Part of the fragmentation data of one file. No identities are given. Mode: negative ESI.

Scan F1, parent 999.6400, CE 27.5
• 455.3167:0.47
• 485.3271:1.00

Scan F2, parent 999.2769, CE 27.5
• 123.0450:0.12
• 229.0869:0.11
• 295.0607:0.05
• 297.0766:0.19
• 323.0563:0.05
• 325.0716:0.09
• 353.0664:0.38
• 365.0663:0.05
• 383.0770:0.28
• 413.0870:0.05
• 435.1290:0.08
• 443.0980:0.14
• 473.1090:0.10
• 563.1404:1.00

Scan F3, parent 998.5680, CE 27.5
• 74.0507:0.25
• 159.8861:0.26
• 202.9326:0.25
• 277.2170:1.00
• 278.2207:0.33
• 279.2242:0.24
• 314.0157:0.23
• 464.2112:0.27
• 706.8904:0.26
• 900.1100:0.30

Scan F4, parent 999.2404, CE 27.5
• 151.0035:0.09
• 191.0559:0.07
• 243.0296:0.09
• 255.0297:0.26
• 271.0246:0.54
• 300.0274:1.00
• 301.0349:0.29
• 505.0988:0.74

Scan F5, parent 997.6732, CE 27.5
• 79.8753:0.02
• 125.0243:0.02
• 191.0557:0.11
• 487.3436:0.09
• 534.8019:0.02
• 646.9431:0.02
• 997.6746:1.00

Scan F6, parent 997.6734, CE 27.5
• 487.3427:1.00
• 488.3446:0.09
• 997.6738:0.51

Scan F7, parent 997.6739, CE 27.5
• 191.0560:0.05
• 377.2850:0.04
• 393.3151:0.07
• 407.3371:0.02
• 423.3277:0.19
• 425.3441:0.02
• 439.3217:0.02
• 441.3378:0.06
• 457.3325:0.02
• 467.3147:0.05
• 469.3336:0.09
• 487.3432:0.24
• 488.3463:0.01
• 997.6744:1.00

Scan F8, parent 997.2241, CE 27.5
• 133.0292:0.09
• 298.0479:0.12
• 311.0562:0.10
• 312.0638:0.11
• 313.0715:0.10
• 327.0511:0.17
• 339.0509:0.15
• 357.0615:0.14
• 369.0613:0.39
• 399.0720:0.44
• 429.0827:0.10
• 447.0931:0.14
• 459.0933:0.13
• 549.1250:1.00

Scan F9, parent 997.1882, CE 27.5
• 151.0035:0.10
• 178.9983:0.05
• 243.0297:0.09
• 255.0297:0.26
• 271.0246:0.52
• 300.0274:1.00
• 301.0349:0.29
• 505.0989:0.71

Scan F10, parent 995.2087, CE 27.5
• 133.0293:0.04
• 285.0403:1.00
• 297.0761:0.04
• 353.0663:0.06
• 383.0770:0.06
• 461.0725:0.38
• 533.1299:0.12

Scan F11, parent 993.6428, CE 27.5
• 71.0500:0.03
• 423.3287:0.03
• 425.3073:0.06
• 437.3083:0.03
• 441.3373:0.03
• 467.3167:0.31
• 485.3272:0.60
• 993.6428:1.00

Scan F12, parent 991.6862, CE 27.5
• 469.3327:0.15
• 487.3427:1.00
• 488.3457:0.05

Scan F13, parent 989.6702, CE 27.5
• 191.0557:0.04
• 421.3134:0.09
• 483.3121:0.13
• 487.3430:0.71
• 488.3485:0.05
• 489.3560:0.04
• 499.3076:0.05
• 500.3101:0.10
• 501.3222:1.00

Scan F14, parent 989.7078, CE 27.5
• 395.3315:0.07
• 413.3417:0.05
• 471.3477:1.00
• 499.3421:0.09
• 517.3530:0.61

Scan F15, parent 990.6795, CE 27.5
• 279.2326:0.17
• 453.3373:0.05
• 471.3478:1.00
• 504.3096:0.21

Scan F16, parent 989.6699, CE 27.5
• 191.0555:0.04
• 379.2993:0.06
• 409.3118:0.36
• 410.3130:0.05
• 453.3018:0.11
• 455.3172:0.04
• 485.3257:0.07
• 487.3420:0.19
• 501.3225:1.00
• 502.3262:0.14
• 503.3324:0.10

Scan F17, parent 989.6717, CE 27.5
• 191.0560:0.10
• 441.3397:0.05
• 442.3426:0.04
• 453.3008:0.18
• 469.3312:0.08
• 471.3115:0.16
• 483.3120:0.09
• 485.3250:0.08
• 486.3316:0.09
• 487.3443:0.58
• 501.3228:1.00
• 502.3262:0.09

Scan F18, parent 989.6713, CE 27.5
• 379.3017:0.06
• 391.3008:0.11
• 409.3122:0.12
• 441.3377:0.06
• 442.3429:0.08
• 455.3185:0.05
• 471.3107:0.10
• 485.3290:0.05
• 486.3302:0.07
• 487.3432:0.94
• 501.3222:1.00
• 502.3260:0.09

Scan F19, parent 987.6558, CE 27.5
• 71.0501:0.15
• 355.2642:0.11
• 389.2701:0.08
• 409.3143:0.17
• 439.3220:0.22
• 441.3376:0.38
• 453.3043:0.06
• 455.3170:0.28
• 473.3273:1.00
• 483.3082:0.06
• 485.3294:0.14
• 491.3375:0.18
• 501.3222:0.49
• 517.3171:0.23

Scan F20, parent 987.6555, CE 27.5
• 457.3322:0.08
• 503.3376:1.00

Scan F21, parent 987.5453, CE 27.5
• 89.0242:0.14
• 117.1239:0.13
• 277.2156:0.20
• 293.2104:1.00
• 397.1327:0.19
• 966.9931:0.15
• 987.5431:0.51

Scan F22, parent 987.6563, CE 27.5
• 453.3010:0.09
• 467.3167:0.11
• 483.3117:0.13
• 485.3271:0.55
• 499.3056:0.04
• 501.3221:1.00

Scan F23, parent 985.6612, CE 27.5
• 471.3481:1.00

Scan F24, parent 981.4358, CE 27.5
• 99.9258:0.11
• 116.9285:1.00

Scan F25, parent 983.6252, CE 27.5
• 83.0503:0.07
• 407.2964:0.06
• 421.3107:0.04
• 453.3010:0.04
• 455.3167:0.13
• 465.3009:0.22
• 481.2961:0.15
• 483.3113:1.00
• 499.3067:1.00

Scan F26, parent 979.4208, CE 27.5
• 99.9258:0.10
• 116.9285:1.00

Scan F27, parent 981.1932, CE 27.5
• 151.0036:0.09
• 178.9984:0.05
• 243.0296:0.09
• 255.0297:0.26
• 271.0246:0.52
• 300.0274:1.00
• 301.0349:0.29
• 505.0989:0.74

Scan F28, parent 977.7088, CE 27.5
• 483.3116:0.14
• 501.3223:1.00

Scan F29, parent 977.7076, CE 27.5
• 191.0564:0.05
• 457.3321:0.04
• 483.3111:0.15
• 501.3224:1.00

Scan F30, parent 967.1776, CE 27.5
• 151.0034:0.08
• 243.0297:0.07
• 255.0298:0.24
• 271.0246:0.48
• 300.0274:1.00
• 301.0350:0.27
• 327.0508:0.04
• 505.0989:0.70

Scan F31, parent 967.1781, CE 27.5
• 151.0036:0.09
• 178.9984:0.05
• 243.0297:0.09
• 255.0299:0.27
• 271.0247:0.52
• 300.0276:1.00
• 301.0351:0.31
• 505.0989:0.78

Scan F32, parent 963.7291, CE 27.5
• 191.0562:0.09
• 443.3550:0.05
• 457.3325:0.92
• 458.3361:0.05
• 487.3432:1.00
• 488.3490:0.05

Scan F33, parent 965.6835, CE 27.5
• 279.2328:0.07
• 280.2361:0.03
• 471.3480:0.83
• 965.6850:1.00

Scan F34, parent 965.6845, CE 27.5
• 78.9187:0.05
• 471.3478:1.00
• 472.3511:0.05
• 965.6852:0.70

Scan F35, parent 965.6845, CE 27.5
• 78.9187:0.05
• 471.3478:1.00
• 472.3511:0.05
• 965.6852:0.70

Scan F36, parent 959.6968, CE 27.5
• 471.3478:1.00

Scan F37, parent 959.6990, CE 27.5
• 71.0139:0.05
• 89.0243:0.05
• 191.0557:0.05
• 209.1184:0.35
• 291.1968:0.24
• 391.3009:0.13
• 397.1357:0.08
• 407.3320:1.00
• 409.3479:0.10
• 427.3594:0.12
• 441.3372:0.07
• 453.3370:0.11
• 471.3488:0.54
• 487.3424:0.24

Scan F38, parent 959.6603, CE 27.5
• 473.3265:0.37
• 485.3272:1.00

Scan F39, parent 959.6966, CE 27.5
• 467.3170:0.12
• 471.3503:0.08
• 472.3528:0.13
• 473.3636:1.00
• 485.3271:0.76
• 486.3319:0.11

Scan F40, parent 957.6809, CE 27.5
• 467.3169:0.05
• 471.3478:1.00
• 485.3271:0.58

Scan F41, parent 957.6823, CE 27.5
• 191.0562:0.04
• 407.3322:0.06
• 451.3220:0.06
• 453.3379:0.24
• 467.3170:0.10
• 471.3487:1.00
• 485.3274:0.65

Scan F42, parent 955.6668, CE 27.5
• 83.0501:0.06
• 191.0556:0.05
• 355.2643:0.05
• 421.3110:0.06
• 453.3022:0.04
• 465.3010:0.22
• 471.3509:0.54
• 483.3115:1.00

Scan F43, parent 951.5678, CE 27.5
• 373.2381:0.25
• 403.2490:0.07
• 405.2794:0.06
• 473.2907:0.20
• 503.3015:0.41
• 533.3119:1.00

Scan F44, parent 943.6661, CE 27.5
• 457.3327:0.12
• 467.3167:0.15
• 485.3272:1.00

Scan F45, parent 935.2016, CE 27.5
• 107.0138:0.12
• 125.0241:0.05
• 135.0450:0.59
• 151.0035:1.00
• 191.0560:0.10
• 287.0560:0.53
• 449.1088:0.63

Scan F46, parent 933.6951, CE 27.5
• 455.3529:1.00
• 933.6953:0.66

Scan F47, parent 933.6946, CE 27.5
• 455.3529:1.00
• 933.6950:0.58

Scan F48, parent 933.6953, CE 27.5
• 209.1183:0.06
• 455.3533:1.00
• 933.6945:0.70

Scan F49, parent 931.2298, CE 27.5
• 85.0294:0.05
• 161.0241:0.04
• 191.0560:1.00
• 353.0876:0.15

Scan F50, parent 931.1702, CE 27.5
• 191.0558:0.05
• 285.0403:1.00
• 447.0933:0.24

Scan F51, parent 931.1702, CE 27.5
• 191.0560:0.51
• 192.0596:0.06
• 284.0325:0.47
• 285.0403:1.00
• 286.0437:0.04
• 447.0935:0.92
• 448.0963:0.05
• 449.1456:0.05

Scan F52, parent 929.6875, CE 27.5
• 395.3305:0.08
• 439.3216:0.16
• 457.3322:1.00
• 471.3477:0.48

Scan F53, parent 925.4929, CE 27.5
• 101.0241:0.22
• 116.9284:0.19
• 207.1027:0.70
• 225.1143:0.18
• 283.2632:0.44
• 397.1352:0.37
• 493.0090:0.24
• 505.7006:0.21
• 817.0128:0.22
• 889.5109:1.00
• 925.4987:0.34

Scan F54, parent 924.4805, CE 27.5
• 117.1107:0.28
• 117.1600:0.28
• 139.0535:0.27
• 150.9458:0.27
• 158.9215:0.27
• 207.1025:0.62
• 208.1067:1.00
• 255.2324:0.58
• 256.2373:0.33
• 268.3221:0.30
• 310.1329:0.32
• 343.0811:0.28
• 615.8096:0.31
• 864.4907:0.43

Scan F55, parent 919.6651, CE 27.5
• 469.3303:0.15
• 487.3427:1.00

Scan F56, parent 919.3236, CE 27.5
• 133.0292:0.13
• 191.0560:0.11
• 284.0326:0.10
• 285.0406:0.07
• 297.0402:0.18
• 298.0478:0.11
• 299.0559:0.20
• 327.0509:1.00
• 339.0504:0.04
• 357.0615:0.23
• 417.0826:0.80

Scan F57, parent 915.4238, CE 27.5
• 85.0294:0.05
• 107.0138:0.07
• 113.0245:0.06
• 135.0450:0.17
• 151.0035:0.34
• 191.0558:0.09
• 243.0298:0.13
• 254.0218:0.05
• 255.0300:0.11
• 271.0247:0.66
• 287.0557:0.09
• 300.0274:0.82
• 301.0347:0.22
• 463.0881:1.00

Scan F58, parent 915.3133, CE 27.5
• 191.0560:0.30
• 298.0478:0.09
• 311.0556:0.07
• 312.0638:0.10
• 313.0711:0.08
• 327.0511:0.08
• 339.0506:0.13
• 369.0615:0.36
• 399.0719:0.39
• 429.0829:0.10
• 441.0821:0.08
• 459.0938:0.15
• 467.1559:0.18
• 549.1251:1.00

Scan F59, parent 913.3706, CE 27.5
• 85.0294:0.08
• 151.0035:0.05
• 187.0763:0.13
• 191.0560:1.00
• 257.0818:0.11
• 449.1454:0.09

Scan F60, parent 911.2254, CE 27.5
• 85.0294:0.07
• 133.0294:0.05
• 151.0037:0.05
• 187.0764:0.06
• 191.0561:0.50
• 257.0818:0.05
• 285.0404:1.00
• 461.0727:0.36

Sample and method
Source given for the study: Nerium oleander
MS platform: Q Exactive
Dataset: Reference metabolome of Nerium oleander, several tissues, redundant spectra removed
